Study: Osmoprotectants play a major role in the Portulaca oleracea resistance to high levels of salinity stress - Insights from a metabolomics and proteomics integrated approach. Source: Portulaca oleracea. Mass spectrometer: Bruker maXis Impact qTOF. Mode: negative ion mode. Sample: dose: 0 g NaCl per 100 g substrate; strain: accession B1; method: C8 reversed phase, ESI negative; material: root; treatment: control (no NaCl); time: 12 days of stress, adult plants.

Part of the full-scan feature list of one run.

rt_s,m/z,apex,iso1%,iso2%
180,383.4,1.1e3,-,-
251,601.4,1.8e3,-,-
252,487.4,1.2e4,29,-
301,888.7,1.2e3,-,-
302,806.6,2.2e3,-,-
318,629.4,1.4e3,-,-
318,471.4,1.1e4,29,-
319,515.4,6.3e3,34,-
385,384.9,9.3e2,-,-
399,657.4,2.2e3,-,-
400,544.4,2.6e3,-,-
401,543.4,7.6e3,-,-
402,499.4,3.3e3,32,-
497,571.5,7.4e3,33,-
498,685.5,1.9e3,47,-
501,527.4,1.7e3,-,-
515,384.9,8.4e2,-,-
603,600.5,2.4e3,-,-
606,599.5,5.7e3,-,-
609,713.5,2.2e3,-,-
805,384.9,1.0e3,-,-
885,384.9,8.5e2,-,-
970,384.9,9.0e2,-,-
1024,384.9,9.2e2,-,-
1040,384.9,7.9e2,-,-
1087,384.9,1.1e3,-,-
1159,310.9,9.7e2,-,-
1198,310.9,8.7e2,-,-
